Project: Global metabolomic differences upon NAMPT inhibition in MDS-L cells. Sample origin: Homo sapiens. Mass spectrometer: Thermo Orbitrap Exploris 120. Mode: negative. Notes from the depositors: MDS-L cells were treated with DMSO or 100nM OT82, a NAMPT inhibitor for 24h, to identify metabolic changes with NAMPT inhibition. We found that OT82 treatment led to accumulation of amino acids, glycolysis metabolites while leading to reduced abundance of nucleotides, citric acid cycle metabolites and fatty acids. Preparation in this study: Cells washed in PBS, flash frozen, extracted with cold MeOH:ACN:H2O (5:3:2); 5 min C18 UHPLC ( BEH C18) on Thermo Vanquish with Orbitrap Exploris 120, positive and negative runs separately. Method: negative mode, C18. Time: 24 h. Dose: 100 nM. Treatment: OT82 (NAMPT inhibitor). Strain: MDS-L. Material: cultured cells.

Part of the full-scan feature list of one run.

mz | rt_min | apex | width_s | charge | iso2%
442.266 | 2.35 | 5.0e4 | 5 | - | -
321.210 | 2.35 | 4.9e4 | 25 | - | -
303.109 | 2.35 | 4.8e4 | 12 | - | -
596.348 | 2.35 | 4.5e4 | 4 | - | -
253.217 | 2.35 | 4.0e4 | 2 | - | -
129.976 | 2.35 | 3.9e4 | 2 | - | -
153.869 | 2.35 | 2.6e4 | 2 | - | -
236.096 | 2.36 | 1.7e5 | 31 | - | -
611.329 | 2.36 | 1.3e5 | 12 | - | -
273.098 | 2.36 | 1.2e5 | 46 | - | -
285.244 | 2.36 | 1.1e5 | 2 | - | -
284.268 | 2.36 | 1.1e5 | 16 | - | -
194.049 | 2.36 | 1.1e5 | 2 | - | -
133.992 | 2.36 | 9.2e4 | 35 | - | -
699.477 | 2.36 | 7.0e4 | 3 | - | -
68.014 | 2.36 | 5.3e4 | 4 | - | -
211.061 | 2.36 | 4.8e4 | 4 | - | -
663.505 | 2.36 | 4.6e4 | 7 | - | -
225.796 | 2.36 | 3.9e4 | 4 | - | -
455.277 | 2.36 | 3.9e4 | 3 | - | -
127.076 | 2.36 | 3.4e4 | 1 | - | -
211.134 | 2.36 | 3.2e4 | 2 | - | -
623.215 | 2.36 | 2.8e4 | 2 | - | -
450.271 | 2.36 | 1.5e5 | 9 | - | -
259.082 | 2.36 | 8.0e4 | 8 | - | -
835.533 | 2.36 | 5.2e4 | 3 | - | -
231.051 | 2.36 | 5.1e4 | 14 | - | -
285.207 | 2.36 | 4.4e4 | 4 | - | -
115.004 | 2.36 | 3.1e4 | 2 | - | -
568.982 | 2.37 | 2.2e5 | 1 | - | -
604.959 | 2.37 | 1.6e5 | 1 | - | -
423.074 | 2.37 | 1.6e5 | 1 | - | -
629.003 | 2.37 | 1.2e5 | 1 | - | -
606.956 | 2.37 | 1.0e5 | 1 | - | -
166.041 | 2.37 | 1.0e5 | 1 | - | -
570.979 | 2.37 | 6.2e4 | 1 | - | -
631.000 | 2.37 | 5.6e4 | 1 | - | -
158.975 | 2.37 | 3.8e4 | 2 | - | -
457.258 | 2.37 | 3.2e4 | 2 | - | -
114.936 | 2.37 | 2.2e5 | 27 | - | -
